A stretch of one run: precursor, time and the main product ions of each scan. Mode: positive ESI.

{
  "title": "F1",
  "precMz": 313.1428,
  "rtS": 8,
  "mass": [91.0534, 149.0203, 205.0821, 239.0641, 313.1387],
  "RelativeIntensity": [742, 1000, 353, 46, 512]
}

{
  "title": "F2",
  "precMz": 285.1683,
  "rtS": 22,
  "mass": [59.0615, 95.0835, 109.0609, 119.0821, 121.0982, 135.0022, 139.0691, 141.0660, 142.0840, 147.1174, 155.0281, 157.1024, 173.0369, 181.0143, 188.9993, 197.1249, 201.1247, 225.0553, 225.1186, 229.1017, 239.1975, 249.1880, 250.1268, 267.0831, 267.1119, 267.1603, 267.1899, 268.1180, 268.1514],
  "RelativeIntensity": [206, 52, 45, 70, 59, 149, 76, 64, 192, 117, 1000, 54, 134, 58, 59, 68, 91, 129, 129, 706, 50, 51, 203, 70, 123, 219, 359, 158, 237]
}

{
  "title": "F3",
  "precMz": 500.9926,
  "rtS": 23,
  "mass": [104.9927, 172.9804, 186.9955, 254.9835, 268.9990, 336.9850, 351.0015, 418.9889, 433.0071, 500.9893],
  "RelativeIntensity": [152, 74, 524, 318, 811, 68, 89, 389, 201, 1000]
}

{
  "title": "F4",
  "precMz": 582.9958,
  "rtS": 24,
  "mass": [104.9925, 186.9951, 254.9821, 268.9973, 351.0016, 418.9890, 433.0041, 500.9892, 515.0096, 582.9910],
  "RelativeIntensity": [68, 371, 230, 888, 70, 443, 400, 452, 196, 1000]
}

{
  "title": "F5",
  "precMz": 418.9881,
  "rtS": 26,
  "mass": [104.9920, 172.9788, 186.9951, 254.9831, 268.9978, 336.9907, 337.1182, 418.9878],
  "RelativeIntensity": [384, 191, 747, 865, 1000, 52, 45, 625]
}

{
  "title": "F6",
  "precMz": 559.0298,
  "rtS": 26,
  "mass": [105.0322, 128.9546, 186.9940, 187.0305, 226.9792, 226.9935, 244.9607, 252.9473, 254.9626, 268.9986, 269.0322, 313.0284, 351.0255, 390.9908, 394.9548, 409.1503, 418.9318, 433.0400, 472.9979, 477.0353, 480.9279, 498.9503, 498.9604, 498.9703, 499.0026, 515.0286, 515.0546, 538.9822, 559.0381],
  "RelativeIntensity": [30, 102, 191, 124, 126, 99, 26, 40, 40, 352, 471, 141, 322, 124, 50, 34, 69, 535, 164, 101, 55, 37, 75, 37, 206, 264, 219, 58, 1000]
}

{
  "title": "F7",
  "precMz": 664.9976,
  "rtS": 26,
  "mass": [186.9926, 187.0080, 254.9885, 268.9944, 269.0135, 279.1668, 292.9612, 301.1356, 337.0394, 409.1560, 418.9867, 419.0089, 432.9977, 433.0275, 500.9981, 514.9902, 515.0047, 542.9001, 560.9756, 604.8913, 605.0014],
  "RelativeIntensity": [44, 131, 382, 733, 105, 213, 492, 55, 117, 646, 131, 294, 232, 133, 1000, 254, 797, 298, 454, 707, 314]
}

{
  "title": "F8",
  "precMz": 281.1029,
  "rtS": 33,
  "mass": [119.0517, 122.0300, 149.0230, 150.0256, 151.0280, 205.0840, 206.0865, 206.0975, 207.0944, 263.1614, 281.1025],
  "RelativeIntensity": [62, 73, 569, 756, 1000, 45, 45, 44, 165, 57, 90]
}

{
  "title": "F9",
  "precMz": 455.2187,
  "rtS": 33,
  "mass": [69.0466, 105.0713, 335.1893, 350.8647, 387.1755, 387.1962, 394.9120, 395.1967, 455.2180],
  "RelativeIntensity": [302, 53, 42, 43, 34, 23, 34, 86, 1000]
}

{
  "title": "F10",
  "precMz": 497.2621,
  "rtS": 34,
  "mass": [83.0641, 111.0546, 111.0929, 128.9610, 332.9450, 374.9798, 377.1255, 437.1358, 437.1862, 437.2302, 497.2684],
  "RelativeIntensity": [47, 90, 1000, 58, 62, 66, 82, 54, 500, 54, 804]
}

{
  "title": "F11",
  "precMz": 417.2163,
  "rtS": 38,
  "mass": [119.0863, 120.0902, 121.0930, 135.0797, 136.0842, 256.2053, 283.1415, 301.1446, 335.1209, 338.8872, 417.2217],
  "RelativeIntensity": [445, 337, 113, 68, 29, 18, 44, 20, 45, 21, 1000]
}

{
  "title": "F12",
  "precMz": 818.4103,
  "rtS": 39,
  "mass": [119.0869, 281.1424, 387.1804, 404.2067, 415.2127, 432.2382, 818.4135],
  "RelativeIntensity": [102, 52, 277, 162, 1000, 543, 441]
}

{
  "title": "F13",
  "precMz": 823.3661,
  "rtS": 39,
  "mass": [409.1608, 437.1941, 823.3630],
  "RelativeIntensity": [261, 1000, 457]
}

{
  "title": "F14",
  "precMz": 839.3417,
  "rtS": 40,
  "mass": [425.1365, 453.1671, 839.3431],
  "RelativeIntensity": [331, 1000, 254]
}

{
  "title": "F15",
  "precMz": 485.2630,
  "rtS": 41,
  "mass": [71.0629, 119.0837, 124.9962, 305.1100, 338.9500, 425.1209, 425.1426, 485.2655],
  "RelativeIntensity": [332, 15, 15, 13, 18, 58, 46, 1000]
}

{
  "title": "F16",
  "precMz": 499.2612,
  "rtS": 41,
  "mass": [59.0630, 85.0805, 220.9798, 270.8392, 274.8857, 312.9440, 332.8558, 373.9735, 378.1276, 438.1848, 439.1891, 499.2668],
  "RelativeIntensity": [184, 27, 26, 38, 26, 31, 32, 165, 34, 49, 105, 1000]
}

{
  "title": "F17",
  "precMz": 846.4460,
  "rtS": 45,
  "mass": [119.0861, 281.1368, 415.2110, 432.2409, 846.4395],
  "RelativeIntensity": [72, 54, 1000, 394, 417]
}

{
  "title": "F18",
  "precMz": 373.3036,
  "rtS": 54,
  "mass": [59.0630, 88.1138, 245.2215, 268.9879, 270.9698, 270.9869, 271.9394, 276.2597, 291.2184, 312.9293, 315.2681, 356.1149, 373.3087],
  "RelativeIntensity": [479, 24, 47, 21, 36, 21, 105, 60, 22, 23, 23, 237, 1000]
}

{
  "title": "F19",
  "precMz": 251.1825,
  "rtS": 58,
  "mass": [59.0542, 117.0942, 121.0343, 149.0242, 149.0604, 168.0653, 177.0516, 205.0838, 205.1312, 205.1534, 233.1119, 233.1231],
  "RelativeIntensity": [142, 42, 128, 1000, 95, 101, 192, 83, 56, 111, 178, 59]
}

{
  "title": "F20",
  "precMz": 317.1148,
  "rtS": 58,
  "mass": [59.0650, 98.9761, 128.9514, 141.1842, 230.2450, 256.9536, 256.9679, 257.1881, 257.2477, 257.2686, 274.9865, 299.2689, 300.1828, 300.2647, 317.1131],
  "RelativeIntensity": [78, 89, 29, 20, 51, 178, 439, 247, 54, 41, 154, 29, 29, 44, 1000]
}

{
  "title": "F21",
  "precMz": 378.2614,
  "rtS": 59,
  "mass": [83.0873, 98.9752, 100.1132, 195.1080, 214.9558, 216.9514, 251.2312, 255.9768, 256.9676, 257.9669, 274.0150, 283.0065, 317.9468, 317.9882, 318.0229, 325.2178, 343.2405, 343.2768, 343.3068, 361.2753],
  "RelativeIntensity": [225, 79, 1000, 41, 63, 87, 52, 274, 615, 474, 65, 50, 88, 88, 53, 53, 92, 92, 61, 188]
}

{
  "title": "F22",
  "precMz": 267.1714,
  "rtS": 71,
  "mass": [80.9731, 98.9850, 155.0457, 164.9526, 211.1095, 267.1707],
  "RelativeIntensity": [42, 1000, 268, 824, 227, 528]
}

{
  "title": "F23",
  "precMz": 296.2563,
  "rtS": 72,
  "mass": [149.0232, 205.0848, 279.1589, 296.2540],
  "RelativeIntensity": [1000, 179, 227, 111]
}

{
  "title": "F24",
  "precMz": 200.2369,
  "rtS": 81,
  "mass": [54.9876, 98.9754, 140.0017, 158.9954, 159.0320, 200.2371],
  "RelativeIntensity": [67, 1000, 231, 70, 159, 727]
}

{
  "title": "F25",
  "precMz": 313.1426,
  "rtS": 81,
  "mass": [91.0553, 149.0229, 205.0848, 239.0643, 295.2101, 296.1959, 313.1467],
  "RelativeIntensity": [763, 1000, 262, 62, 54, 70, 638]
}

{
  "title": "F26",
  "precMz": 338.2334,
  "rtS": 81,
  "mass": [59.0621, 60.0647, 60.0836, 216.9461, 279.0964, 280.0985],
  "RelativeIntensity": [1000, 222, 168, 51, 69, 50]
}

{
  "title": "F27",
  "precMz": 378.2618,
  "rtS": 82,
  "mass": [83.0873, 98.9753, 100.1123, 129.0193, 216.9479, 255.9885, 256.9623, 257.9670, 317.9878, 343.2717, 361.2209, 361.2636, 361.3005, 378.2582],
  "RelativeIntensity": [88, 40, 938, 52, 60, 111, 463, 448, 81, 80, 82, 77, 89, 1000]
}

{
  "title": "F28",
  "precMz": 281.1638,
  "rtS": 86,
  "mass": [121.0295, 149.0238, 150.0261, 151.0277, 205.0837, 206.0903, 207.0919, 281.1648],
  "RelativeIntensity": [43, 526, 812, 1000, 46, 78, 210, 278]
}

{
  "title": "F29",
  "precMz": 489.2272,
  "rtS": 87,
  "mass": [105.0706, 119.0498, 121.0659, 209.0733, 211.0590, 214.9538, 225.1241, 249.1127, 256.9600, 293.1063, 301.1346, 301.1505, 306.9467, 317.1003, 341.0131, 346.8671, 366.9500, 368.8477, 368.8965, 369.1691, 382.9976, 383.1432, 385.0346, 410.8253, 426.9061, 428.8293, 428.8790, 428.9792, 429.0514, 430.8982, 444.8831, 444.9041, 444.9762, 472.2716, 472.2992, 489.2273],
  "RelativeIntensity": [178, 51, 18, 14, 14, 10, 12, 35, 15, 8, 16, 21, 17, 13, 18, 13, 40, 18, 9, 127, 19, 94, 14, 19, 64, 20, 43, 58, 20, 10, 9, 20, 15, 10, 21, 1000]
}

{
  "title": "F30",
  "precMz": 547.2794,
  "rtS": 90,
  "mass": [59.0630, 133.0830, 184.0678, 248.2114, 291.2326, 292.2317, 336.2629, 380.8727, 403.2363, 404.2318, 486.8661, 530.3718, 545.5228, 547.2806],
  "RelativeIntensity": [107, 5, 6, 5, 10, 11, 6, 6, 5, 15, 7, 59, 7, 1000]
}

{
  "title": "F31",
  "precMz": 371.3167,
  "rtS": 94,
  "mass": [59.0621, 101.0617, 128.9503, 129.0548, 164.9545, 166.9510, 227.1282, 228.1329, 241.1764, 259.1897, 266.9763, 268.2636, 268.9771, 308.9571, 310.8852, 310.9235, 326.0026, 336.2972, 354.2363, 354.2837, 355.0802, 355.2164, 371.3175],
  "RelativeIntensity": [704, 82, 61, 248, 87, 362, 65, 86, 81, 74, 156, 91, 1000, 133, 49, 65, 42, 59, 43, 52, 64, 58, 935]
}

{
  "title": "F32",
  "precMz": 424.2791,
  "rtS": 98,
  "mass": [155.0102, 253.2521, 407.2566, 424.2823],
  "RelativeIntensity": [330, 89, 1000, 448]
}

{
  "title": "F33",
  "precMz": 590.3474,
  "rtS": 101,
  "mass": [88.1130, 133.0863, 165.0870, 247.2073, 291.2358, 427.2995, 447.2732, 467.8972, 469.9006, 486.1983, 493.4088, 510.4243, 510.4492, 528.0065, 529.8824, 530.1796, 555.3850, 573.3007, 573.3907, 588.4453, 590.3477],
  "RelativeIntensity": [217, 14, 11, 12, 19, 26, 12, 14, 12, 10, 11, 14, 27, 11, 22, 33, 17, 24, 96, 11, 1000]
}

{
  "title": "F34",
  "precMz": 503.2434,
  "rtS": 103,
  "mass": [105.0709, 111.0422, 119.0496, 119.0861, 121.0645, 133.0641, 225.1084, 229.0821, 249.1129, 293.0951, 301.1378, 338.9692, 369.1697, 380.8774, 383.1397, 383.1837, 397.1660, 398.9530, 406.3593, 417.1151, 420.9749, 442.9222, 442.9445, 459.1695, 503.2423],
  "RelativeIntensity": [112, 8, 21, 172, 12, 35, 11, 11, 50, 22, 22, 26, 34, 17, 13, 79, 28, 11, 15, 8, 36, 10, 8, 8, 1000]
}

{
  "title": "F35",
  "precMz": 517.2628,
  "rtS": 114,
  "mass": [105.0710, 119.0485, 119.0853, 133.0656, 239.0901, 239.1174, 249.1116, 263.1273, 298.9580, 328.2954, 374.9347, 383.1830, 397.1568, 397.1979, 456.9325, 456.9516, 456.9668, 458.3049, 517.2567],
  "RelativeIntensity": [24, 10, 217, 30, 39, 10, 11, 11, 9, 26, 30, 15, 27, 29, 49, 27, 20, 25, 1000]
}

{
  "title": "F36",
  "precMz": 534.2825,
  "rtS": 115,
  "mass": [119.0861, 263.1257, 329.3018, 383.1855, 474.2643, 475.2701, 517.2600, 534.2855],
  "RelativeIntensity": [246, 41, 46, 69, 77, 272, 1000, 209]
}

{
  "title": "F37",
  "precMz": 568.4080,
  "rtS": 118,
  "mass": [184.0732, 492.3444, 510.3553, 568.4087],
  "RelativeIntensity": [117, 70, 1000, 147]
}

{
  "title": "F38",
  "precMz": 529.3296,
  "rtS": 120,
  "mass": [104.1083, 184.0729, 236.9841, 240.1003, 309.2058, 316.9575, 327.2902, 366.1885, 376.0108, 433.2020, 433.2616, 445.2027, 489.2372, 492.2805, 492.3426, 499.7857, 500.3000, 529.3264],
  "RelativeIntensity": [77, 6, 9, 20, 8, 6, 24, 9, 10, 20, 10, 32, 27, 23, 135, 47, 9, 1000]
}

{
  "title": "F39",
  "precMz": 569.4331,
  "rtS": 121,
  "mass": [184.0729, 493.3499, 510.3524, 511.3585],
  "RelativeIntensity": [90, 58, 151, 1000]
}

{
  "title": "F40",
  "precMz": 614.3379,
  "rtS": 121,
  "mass": [451.2172, 473.2645, 532.3351, 554.3157, 614.3384],
  "RelativeIntensity": [258, 335, 1000, 120, 798]
}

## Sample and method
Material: lipid standards
Method: positive mode QTOF
Run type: standard
Title: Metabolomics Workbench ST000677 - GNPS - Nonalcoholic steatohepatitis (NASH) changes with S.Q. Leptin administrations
